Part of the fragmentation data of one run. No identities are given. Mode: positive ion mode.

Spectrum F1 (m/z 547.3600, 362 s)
[284.8175]=6,
[403.2473]=5,
[449.1953]=8,
[475.1108]=7,
[487.2790]=45,
[488.2381]=11,
[528.5080]=9,
[529.3483]=95,
[530.3369]=100,
[538.4648]=29

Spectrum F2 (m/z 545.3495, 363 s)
[385.2041]=13,
[482.3757]=18,
[482.9955]=10,
[485.0638]=66,
[488.1330]=10,
[501.4347]=15,
[503.2253]=10,
[524.2596]=18,
[526.2354]=15,
[527.3621]=100

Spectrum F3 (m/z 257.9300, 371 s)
[173.1627]=20,
[183.2210]=25,
[185.0874]=17,
[195.1695]=15,
[198.1043]=21,
[199.1723]=50,
[213.2729]=19,
[225.8764]=39,
[240.2404]=71,
[241.2298]=100

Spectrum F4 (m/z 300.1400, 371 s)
[159.0957]=12,
[200.1548]=14,
[212.1894]=13,
[240.2878]=13,
[244.2646]=17,
[245.2385]=11,
[264.1689]=11,
[273.0836]=9,
[282.2419]=65,
[283.1061]=100

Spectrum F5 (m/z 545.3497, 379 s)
[183.9876]=23,
[460.0794]=6,
[485.0358]=48,
[487.3102]=8,
[501.5274]=5,
[509.3973]=13,
[526.2065]=9,
[527.3427]=100,
[528.2067]=12,
[535.9710]=6

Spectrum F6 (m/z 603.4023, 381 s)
[465.3077]=3,
[503.1670]=4,
[505.3133]=4,
[518.2786]=3,
[543.3919]=2,
[544.6578]=10,
[545.3157]=100,
[585.3958]=8,
[586.3148]=4,
[594.4281]=14

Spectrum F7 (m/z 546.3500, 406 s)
[104.1069]=49,
[105.1103]=15,
[184.0735]=100,
[185.0771]=36,
[186.0779]=22,
[528.3355]=14,
[546.3464]=45

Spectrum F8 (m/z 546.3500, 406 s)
[184.0709]=32,
[185.0600]=10,
[186.0899]=4,
[526.5275]=3,
[527.3475]=100,
[528.3506]=76,
[529.3671]=40

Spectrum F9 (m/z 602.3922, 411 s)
[417.2788]=3,
[502.8625]=10,
[541.3194]=3,
[542.2637]=31,
[543.3008]=7,
[544.2979]=100,
[567.4890]=4,
[584.4755]=13,
[585.4422]=42,
[593.8757]=40

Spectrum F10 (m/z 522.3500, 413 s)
[104.1070]=46,
[105.1103]=14,
[184.0737]=100,
[185.0773]=39,
[186.0779]=26,
[339.2794]=2,
[458.4089]=2,
[504.3369]=12,
[522.3466]=29

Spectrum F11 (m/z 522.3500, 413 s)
[183.9805]=24,
[184.9703]=10,
[185.9712]=7,
[458.3260]=2,
[485.3276]=3,
[486.3140]=3,
[502.3207]=3,
[503.2650]=39,
[504.2646]=100

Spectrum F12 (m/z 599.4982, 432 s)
[183.8664]=13,
[273.1781]=22,
[319.2043]=16,
[470.1283]=100,
[514.2449]=14,
[517.3018]=14,
[526.2025]=45,
[541.2037]=12,
[581.1943]=80,
[582.3622]=37

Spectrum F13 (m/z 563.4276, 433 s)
[247.1671]=11,
[283.1882]=3,
[339.2508]=100,
[563.4282]=45

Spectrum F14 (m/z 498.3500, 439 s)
[104.1070]=4,
[184.0735]=100,
[185.0770]=43,
[186.0778]=34,
[480.3372]=3,
[498.3459]=4

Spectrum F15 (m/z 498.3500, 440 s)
[184.0381]=93,
[185.0472]=39,
[186.0353]=26,
[478.3533]=5,
[479.3491]=34,
[480.3154]=100

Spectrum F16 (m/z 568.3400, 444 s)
[104.1069]=39,
[146.9818]=6,
[509.2636]=100,
[568.3386]=14

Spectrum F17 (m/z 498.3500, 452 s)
[104.1068]=41,
[105.1102]=11,
[184.0734]=100,
[185.0770]=36,
[186.0777]=24,
[479.3315]=3,
[480.3346]=9,
[498.3456]=22

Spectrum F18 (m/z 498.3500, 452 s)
[104.0512]=7,
[105.0602]=2,
[184.0062]=28,
[185.0019]=9,
[185.9944]=3,
[479.2801]=100,
[480.2475]=38

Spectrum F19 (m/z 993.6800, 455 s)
[478.3405]=14,
[479.3468]=18,
[480.3130]=10,
[496.3524]=74,
[497.3483]=100,
[498.3275]=59,
[511.3441]=7,
[599.4739]=16,
[600.4494]=26,
[601.4316]=20

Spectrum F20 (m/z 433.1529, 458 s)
[215.0508]=11,
[222.9384]=9,
[244.9338]=9,
[271.1412]=9,
[279.0413]=35,
[320.9534]=28,
[335.1065]=76,
[377.0327]=100,
[414.2993]=4,
[415.2660]=5

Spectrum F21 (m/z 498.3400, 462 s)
[104.1069]=41,
[105.1103]=15,
[124.9999]=2,
[184.0736]=100,
[185.0772]=37,
[186.0779]=31,
[315.2807]=2,
[480.3362]=9,
[498.3459]=17

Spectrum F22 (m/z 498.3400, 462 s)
[104.0494]=6,
[105.0799]=3,
[184.0234]=23,
[185.0157]=10,
[186.0133]=7,
[478.2932]=4,
[479.3338]=34,
[480.3013]=100

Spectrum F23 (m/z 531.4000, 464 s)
[104.1069]=47,
[105.1102]=15,
[184.0735]=100,
[185.0771]=37,
[186.0778]=25,
[512.3931]=3,
[513.3954]=16,
[531.4051]=62

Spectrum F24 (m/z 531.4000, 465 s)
[184.0017]=30,
[184.9935]=11,
[185.9887]=6,
[511.3339]=5,
[512.3477]=62,
[513.3309]=100

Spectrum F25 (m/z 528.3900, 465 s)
[104.1069]=40,
[122.8798]=2,
[152.1782]=2,
[161.0584]=2,
[169.9064]=2,
[184.0735]=100,
[206.7780]=2,
[225.1998]=3,
[510.3833]=14,
[523.0687]=2

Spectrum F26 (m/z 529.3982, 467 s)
[184.0305]=28,
[185.0162]=6,
[511.3714]=35,
[512.3511]=100

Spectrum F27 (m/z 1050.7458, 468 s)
[104.1069]=61,
[124.9999]=3,
[184.0735]=100,
[258.1107]=3,
[504.3454]=9,
[511.3890]=9,
[522.3561]=59,
[529.3994]=59

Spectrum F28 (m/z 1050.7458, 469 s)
[504.2661]=16,
[511.3210]=18,
[522.2390]=100,
[523.2648]=2,
[528.4929]=5,
[529.3140]=97,
[536.3466]=6,
[543.3034]=7,
[625.3328]=25,
[632.3804]=25

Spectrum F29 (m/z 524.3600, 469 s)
[183.9840]=25,
[184.9975]=9,
[185.9970]=6,
[504.3304]=4,
[505.3040]=34,
[506.2917]=100

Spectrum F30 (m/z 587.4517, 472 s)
[529.2943]=100,
[544.3192]=7,
[545.3777]=4,
[551.3702]=8,
[555.7482]=12,
[556.3788]=5,
[569.3076]=12,
[578.7692]=3

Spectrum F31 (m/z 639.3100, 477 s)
[338.0275]=3,
[393.0870]=4,
[394.0902]=7,
[395.0918]=7,
[525.1790]=2,
[526.1846]=13,
[527.1868]=29,
[582.2464]=24,
[583.2491]=100,
[639.3124]=17

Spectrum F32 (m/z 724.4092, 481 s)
[562.4449]=10,
[597.1185]=10,
[620.3940]=7,
[637.3105]=52,
[638.2746]=100,
[663.1817]=8,
[675.5176]=15,
[705.5623]=9,
[706.4019]=9,
[707.4377]=11

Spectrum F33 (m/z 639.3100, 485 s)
[337.0232]=2,
[338.0265]=3,
[393.0853]=3,
[394.0897]=7,
[395.0921]=7,
[526.1841]=13,
[527.1866]=27,
[582.2457]=20,
[583.2488]=100,
[639.3123]=16

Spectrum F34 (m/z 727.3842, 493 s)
[230.8817]=4,
[309.0869]=5,
[313.1161]=6,
[348.1092]=5,
[369.1818]=32,
[557.2059]=19,
[613.2687]=74,
[669.3314]=100,
[700.8554]=5,
[727.3872]=10

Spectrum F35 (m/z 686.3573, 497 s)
[184.0732]=81,
[210.0390]=34,
[255.2317]=70,
[386.2080]=100,
[401.2087]=89,
[456.1587]=40,
[479.9236]=32,
[491.5371]=37,
[544.3018]=35,
[560.2915]=33

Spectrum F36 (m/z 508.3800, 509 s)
[104.0098]=100,
[184.0567]=9,
[283.2020]=3,
[431.2286]=8,
[449.2992]=7,
[489.4093]=4,
[490.3578]=19,
[491.2527]=2

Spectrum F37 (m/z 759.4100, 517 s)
[164.9207]=5,
[184.0733]=6,
[241.0627]=6,
[245.0938]=11,
[283.2634]=5,
[301.1548]=4,
[371.1965]=6,
[401.2087]=100,
[661.4369]=6,
[701.3582]=42

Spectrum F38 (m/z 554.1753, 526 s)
[281.2056]=6,
[313.3496]=11,
[371.1709]=100,
[424.3629]=7,
[453.0740]=8,
[468.9913]=11,
[519.3076]=12,
[535.5312]=32,
[536.4838]=42,
[537.3922]=40

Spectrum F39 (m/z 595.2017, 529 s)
[317.1878]=13,
[393.3263]=4,
[405.3031]=5,
[481.3073]=4,
[535.4885]=6,
[537.2410]=4,
[559.4725]=19,
[576.4153]=10,
[577.3979]=100,
[578.3270]=3

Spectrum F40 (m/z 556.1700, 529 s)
[104.1069]=42,
[133.0853]=22,
[236.7368]=14,
[252.0172]=15,
[299.1874]=44,
[317.1988]=19,
[360.9867]=15,
[370.8750]=17,
[460.1039]=17,
[497.2998]=100

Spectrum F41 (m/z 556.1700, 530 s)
[299.2194]=61,
[300.1848]=16,
[371.2123]=36,
[497.2390]=47,
[519.3928]=23,
[520.4850]=23,
[537.4421]=66,
[538.4241]=81,
[539.3834]=100,
[547.1695]=31

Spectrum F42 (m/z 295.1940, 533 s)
[179.1141]=7,
[221.1614]=6,
[234.8504]=10,
[245.1862]=8,
[249.2080]=7,
[253.1497]=6,
[259.1624]=9,
[263.1994]=68,
[277.1863]=100,
[278.2951]=7

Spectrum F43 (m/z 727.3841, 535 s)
[393.3140]=29,
[613.3220]=61,
[641.4615]=31,
[642.5101]=44,
[667.4438]=50,
[668.6835]=60,
[669.4119]=100,
[694.4047]=28,
[709.3514]=95,
[718.1599]=35

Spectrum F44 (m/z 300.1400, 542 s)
[72.0052]=8,
[169.9816]=4,
[183.1497]=6,
[200.0050]=6,
[212.2392]=5,
[242.1552]=5,
[244.9990]=5,
[264.2014]=18,
[282.1998]=75,
[283.2085]=100

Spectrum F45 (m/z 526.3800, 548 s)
[184.0103]=25,
[185.0286]=9,
[185.9978]=5,
[506.3243]=4,
[507.3591]=37,
[508.3369]=100

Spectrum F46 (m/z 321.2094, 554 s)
[177.2161]=8,
[195.1324]=16,
[207.0764]=10,
[209.1452]=7,
[261.2464]=10,
[275.1740]=10,
[277.2085]=17,
[285.2808]=9,
[293.3432]=7,
[303.2218]=100

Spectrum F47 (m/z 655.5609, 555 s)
[373.1522]=6,
[375.1220]=17,
[444.3803]=8,
[517.4067]=7,
[524.3077]=100,
[595.4418]=4,
[597.3715]=6,
[599.0867]=6,
[637.3264]=8,
[638.4727]=12

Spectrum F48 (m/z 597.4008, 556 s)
[203.1314]=3,
[219.1546]=100,
[523.6155]=3,
[524.4120]=3,
[579.5251]=23,
[580.3394]=10

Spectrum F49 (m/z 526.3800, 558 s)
[104.1068]=45,
[105.1102]=13,
[106.1107]=2,
[184.0734]=100,
[185.0770]=40,
[186.0778]=27,
[343.3128]=2,
[508.3665]=12,
[526.3769]=34

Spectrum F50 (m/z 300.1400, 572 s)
[99.0573]=9,
[202.1321]=21,
[213.0521]=14,
[218.7811]=10,
[240.1710]=11,
[245.1931]=11,
[254.2025]=28,
[272.1987]=19,
[282.2494]=100,
[291.2788]=9

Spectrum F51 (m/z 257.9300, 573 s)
[98.9752]=23,
[186.0587]=11,
[214.9535]=15,
[257.9331]=100

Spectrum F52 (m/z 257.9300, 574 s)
[126.1650]=10,
[132.9912]=10,
[198.0457]=9,
[204.1635]=9,
[215.0250]=30,
[216.8146]=21,
[218.0247]=13,
[239.0603]=13,
[240.1990]=28,
[241.1689]=100

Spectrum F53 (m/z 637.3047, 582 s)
[336.9944]=11,
[363.1184]=2,
[371.1636]=2,
[393.0289]=29,
[413.1013]=5,
[469.0819]=8,
[525.2035]=13,
[581.2282]=69,
[619.4625]=2,
[637.2960]=100

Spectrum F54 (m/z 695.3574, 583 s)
[397.3049]=23,
[453.1268]=37,
[597.3633]=64,
[610.5055]=34,
[635.1959]=71,
[637.4196]=100,
[651.3696]=23,
[676.4697]=43,
[677.3830]=98,
[678.4082]=72

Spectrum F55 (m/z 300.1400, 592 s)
[169.1541]=19,
[176.9371]=15,
[186.0057]=15,
[240.9872]=25,
[245.1226]=18,
[254.2856]=14,
[258.1379]=14,
[282.1196]=79,
[283.2117]=100,
[284.0262]=18

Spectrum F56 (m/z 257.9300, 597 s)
[136.8565]=15,
[147.1189]=24,
[157.1020]=14,
[168.1012]=16,
[170.0975]=14,
[197.1017]=16,
[199.2138]=16,
[216.0897]=14,
[240.2452]=49,
[241.0547]=100

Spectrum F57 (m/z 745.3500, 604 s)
[313.2310]=4,
[357.3209]=5,
[647.4453]=4,
[660.4552]=5,
[683.5302]=4,
[685.2761]=18,
[687.2486]=82,
[726.6844]=12,
[727.5663]=100,
[728.5792]=47

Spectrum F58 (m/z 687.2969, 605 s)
[198.9925]=18,
[239.0469]=2,
[331.0862]=21,
[387.1489]=61,
[519.1103]=12,
[575.1725]=71,
[631.2348]=100,
[687.2975]=26

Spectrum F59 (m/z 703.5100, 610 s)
[184.1250]=14,
[221.1331]=13,
[333.7899]=12,
[355.6805]=17,
[377.8808]=12,
[569.0018]=53,
[651.1692]=19,
[685.6708]=13,
[686.5811]=35,
[694.9996]=100

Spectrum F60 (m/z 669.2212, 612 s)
[488.4772]=52,
[489.4768]=28,
[571.2964]=25,
[584.1112]=86,
[611.3790]=25,
[613.1197]=46,
[632.6989]=23,
[633.4126]=21,
[634.1002]=21,
[651.1808]=100

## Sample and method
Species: Homo sapiens
MS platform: LTQ Velos ETD
Run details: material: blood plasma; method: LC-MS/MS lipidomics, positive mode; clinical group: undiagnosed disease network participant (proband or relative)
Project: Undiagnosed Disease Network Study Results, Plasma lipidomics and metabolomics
